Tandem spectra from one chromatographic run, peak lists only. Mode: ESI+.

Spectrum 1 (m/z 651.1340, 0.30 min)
mz, height
315.079, 999
359.042, 753
651.132, 269
316.080, 101
360.048, 101
337.063, 66
269.048, 63
438.989, 61
403.009, 59
381.025, 36
199.993, 31

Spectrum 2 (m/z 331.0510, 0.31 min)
mz, height
331.053, 999
287.057, 450
243.062, 274
305.068, 206
261.076, 72
219.066, 69
225.058, 68
172.031, 67
183.048, 61
200.989, 54
245.081, 54
329.029, 54
200.017, 53
203.061, 51
155.011, 50
166.021, 50
149.069, 47
212.106, 47
288.057, 47
189.093, 46
104.992, 42
154.033, 42

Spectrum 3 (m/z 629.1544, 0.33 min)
mz, height
337.060, 999
338.062, 126
315.081, 105
629.152, 69

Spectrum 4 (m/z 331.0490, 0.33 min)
mz, height
331.051, 999
269.043, 164
305.079, 105
287.053, 84
225.053, 63
207.053, 57
173.024, 50
248.065, 50
216.021, 48
231.065, 46
234.027, 40
187.071, 39
140.006, 38
261.078, 36
269.111, 34
312.950, 34
124.006, 33
195.044, 33
171.042, 32
196.067, 31
221.036, 30
283.767, 30

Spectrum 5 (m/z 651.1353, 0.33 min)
mz, height
315.079, 999
359.044, 689
651.134, 348
316.081, 246
337.056, 112
360.042, 62
403.010, 62
354.043, 53
269.050, 50
357.017, 41
381.018, 41
308.977, 37
566.029, 37
617.013, 37
204.023, 36
396.994, 34
557.845, 31

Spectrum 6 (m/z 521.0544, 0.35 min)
mz, height
353.028, 999
337.062, 265
331.043, 116
309.031, 105
325.020, 97
354.059, 93
317.058, 88
339.065, 88
352.983, 86
393.005, 82
330.998, 80
340.969, 78
359.005, 74
237.002, 69
267.024, 69
338.062, 69
466.013, 69
361.023, 67
396.939, 63
403.018, 63
354.018, 59
203.049, 57

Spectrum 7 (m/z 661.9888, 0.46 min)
mz, height
659.983, 999
622.036, 271
661.985, 258
315.077, 163
478.781, 103
530.884, 97
226.913, 92
236.947, 90
440.451, 90
283.009, 82
476.935, 82
521.950, 82
613.420, 79
635.990, 76
396.996, 74
480.971, 69
483.076, 69
219.009, 66
478.993, 66
644.898, 66
253.905, 63
375.006, 63

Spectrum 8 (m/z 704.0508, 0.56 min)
mz, height
644.009, 999
315.063, 112
645.022, 105
590.038, 52
515.017, 50
502.969, 44
316.080, 41
646.025, 38
86.905, 37
509.003, 37
669.024, 35
685.009, 34
388.831, 32
689.809, 31
696.656, 31

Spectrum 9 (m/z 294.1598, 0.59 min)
mz, height
160.060, 999
132.065, 225
114.054, 88
161.063, 86

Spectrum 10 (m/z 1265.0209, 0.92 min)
mz, height
644.012, 999
645.039, 165
644.696, 114
1180.941, 111
644.090, 97
854.510, 97
896.188, 97
1195.591, 94
645.523, 91
939.334, 91
359.046, 88
1167.141, 88
927.854, 77
882.283, 74
746.853, 71
397.923, 63
647.034, 63
728.836, 51
931.826, 51
557.873, 48
827.438, 48
1186.012, 48

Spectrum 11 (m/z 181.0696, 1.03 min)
mz, height
181.073, 999
138.065, 282
157.973, 125
113.965, 91
141.957, 85
84.955, 70
139.955, 57
97.967, 49
159.972, 34

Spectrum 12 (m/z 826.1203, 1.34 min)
mz, height
622.029, 999
188.071, 269
623.039, 261
205.097, 174
187.890, 81
446.993, 74
203.052, 70
644.025, 70
624.034, 68
478.967, 59
747.028, 57
146.058, 55
541.007, 55
369.000, 53
540.886, 51
309.958, 49
722.977, 49
697.968, 45
209.072, 42
640.884, 40
189.069, 36
622.727, 36

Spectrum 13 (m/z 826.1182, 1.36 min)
mz, height
622.029, 999
623.037, 239
205.101, 229
188.069, 134
249.060, 132
206.098, 106
393.966, 49
206.987, 40
624.008, 38
187.034, 38
547.291, 36
622.971, 35
175.033, 33
271.920, 33
146.057, 32
189.071, 32
308.931, 31

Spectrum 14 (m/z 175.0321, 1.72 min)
mz, height
175.033, 999
117.956, 125
132.001, 80
160.990, 78
150.016, 76
152.892, 76
151.978, 64
130.962, 62
115.037, 60
156.032, 58
154.955, 55
158.001, 51
100.989, 47

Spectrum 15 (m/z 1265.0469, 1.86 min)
mz, height
644.008, 999
645.011, 216
830.721, 108
883.725, 81
932.231, 81
953.862, 78
1070.502, 73
1126.613, 70
135.001, 68
940.678, 60
1116.850, 53
842.934, 50
781.824, 45
842.548, 45
803.200, 43
1063.461, 40

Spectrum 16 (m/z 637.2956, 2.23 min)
mz, height
637.294, 999
258.185, 466
309.084, 214
434.223, 158
259.183, 126
440.016, 123
436.219, 113
460.791, 110
577.534, 110
461.129, 107
609.234, 104
259.073, 91
465.048, 85
435.218, 82
130.009, 76
500.931, 76
453.856, 72
433.966, 66
456.776, 63
507.040, 60
328.796, 50
490.836, 50

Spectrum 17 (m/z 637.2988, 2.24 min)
mz, height
637.297, 999
258.183, 694
434.224, 154
365.108, 106
488.447, 104
316.989, 95
372.221, 95
610.107, 95
471.884, 92
535.120, 84
537.033, 78
326.897, 73
579.076, 73
373.095, 70
511.067, 70
517.267, 70
576.136, 70
259.198, 67
306.944, 67
561.027, 67
571.814, 67
591.973, 67

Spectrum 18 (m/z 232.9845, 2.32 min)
mz, height
232.984, 999
153.028, 428
186.913, 133
83.021, 108
154.032, 89
201.085, 67
152.994, 54

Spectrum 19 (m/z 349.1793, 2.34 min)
mz, height
349.181, 999
262.989, 109
235.129, 82
335.133, 73
226.964, 67
305.110, 67
280.993, 54
230.888, 47
290.943, 47
344.982, 40
286.008, 35

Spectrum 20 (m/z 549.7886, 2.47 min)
mz, height
549.785, 999
110.069, 207
401.288, 89
324.144, 81
130.063, 79
296.134, 68
325.162, 66
195.085, 65
476.095, 65
506.959, 63
385.277, 59
341.133, 55
377.184, 54
396.995, 54
316.125, 52
169.078, 50
489.040, 50
285.068, 46
314.994, 46
134.998, 44
293.019, 44
369.092, 44

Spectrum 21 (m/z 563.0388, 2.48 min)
mz, height
293.012, 999
294.013, 167
316.998, 102
295.006, 86
434.962, 67
453.185, 66
524.999, 64
291.945, 59
428.762, 59
412.964, 55
429.012, 55
183.117, 52
462.890, 52
288.926, 50
384.910, 50
271.031, 48
444.951, 47
394.140, 41
468.844, 40
334.041, 38
465.489, 36
441.941, 33

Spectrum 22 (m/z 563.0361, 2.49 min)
mz, height
293.013, 999
294.019, 254
314.997, 132
295.009, 112
425.256, 110
458.869, 107
332.214, 75
503.212, 75
538.815, 75
346.001, 70
297.071, 67
369.038, 67
315.993, 65
380.873, 62
292.952, 60
411.852, 60
460.949, 60
486.746, 57
554.909, 57
80.950, 50
525.059, 50
334.042, 47

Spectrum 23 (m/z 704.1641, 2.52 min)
mz, height
644.008, 999
645.020, 211
492.302, 119
627.684, 97
274.091, 95
643.936, 92
477.915, 75
137.105, 64
446.926, 60
256.073, 59
275.098, 57
602.011, 56
186.075, 54
199.141, 54
627.140, 54
138.056, 52
315.002, 51
204.084, 49
550.999, 48
612.325, 48
302.032, 46
346.881, 44

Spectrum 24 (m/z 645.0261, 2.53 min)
mz, height
399.147, 999
572.105, 949
446.757, 899
434.183, 874
576.815, 799
622.620, 799
388.908, 774
584.286, 774
604.927, 774
515.907, 699
559.168, 649
195.102, 625
532.922, 625
233.096, 599
306.844, 599
183.149, 575
261.934, 475
475.999, 475
469.938, 425
561.988, 400

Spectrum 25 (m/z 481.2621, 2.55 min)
mz, height
481.261, 999
421.998, 139
374.712, 129
234.929, 119
232.121, 109
293.157, 99
290.973, 79
351.654, 63
420.908, 59
302.848, 56
441.873, 53

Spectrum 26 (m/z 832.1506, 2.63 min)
mz, height
211.129, 999
644.010, 173
212.135, 155
722.864, 56
211.093, 52
384.940, 52
216.926, 51
676.768, 51
708.881, 47
734.422, 47
541.164, 45
645.899, 44
702.096, 44
588.735, 43
209.118, 38
554.278, 38
684.918, 38
697.986, 38
769.180, 38
786.760, 38
393.981, 36
169.137, 34

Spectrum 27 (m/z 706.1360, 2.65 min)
mz, height
644.014, 999
645.011, 140
646.018, 134
703.900, 97
529.604, 76
128.956, 68
129.102, 65
285.132, 60
642.974, 57
647.215, 57
430.805, 54
704.382, 54
259.090, 52
667.880, 52
83.021, 51
428.249, 51
455.751, 51
409.896, 49
455.274, 48
703.792, 48
352.019, 46
183.150, 42

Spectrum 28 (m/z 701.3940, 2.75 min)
mz, height
644.012, 999
645.013, 120
701.392, 120
695.944, 52
643.929, 47
499.085, 45
263.104, 38
543.907, 38
181.038, 37
612.872, 36
642.993, 34
645.758, 32

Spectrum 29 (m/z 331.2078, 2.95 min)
mz, height
331.211, 999
329.114, 543
255.110, 366
150.093, 271
182.066, 237
212.092, 233
283.104, 233
230.946, 177
241.094, 177
302.128, 171
257.083, 136
283.066, 136
168.103, 125
149.069, 118
233.002, 118
256.115, 118
185.056, 115
243.016, 115
328.937, 115
296.143, 108
305.027, 104
255.210, 94

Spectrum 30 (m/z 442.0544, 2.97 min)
mz, height
182.060, 999
151.102, 319
297.147, 288
362.102, 162
282.044, 137
329.039, 106
329.111, 106
342.926, 106
434.919, 104
387.052, 84
233.080, 81
363.110, 81
195.004, 78
264.844, 78
384.883, 76
184.056, 67
246.846, 67
371.855, 64
283.125, 62
298.143, 56
282.123, 53

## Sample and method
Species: Homo sapiens
Instrument: maXis
Preparation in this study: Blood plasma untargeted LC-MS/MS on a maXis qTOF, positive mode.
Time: 360 min after dosing
Clinical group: before antibiotics
Material: blood plasma
Method: LC-MS/MS positive mode maXis
Treatment: probe drugs (omeprazole, dextromethorphan, caffeine, midazolam)
Dataset: INN - Drug Metabolism Blood
Accession: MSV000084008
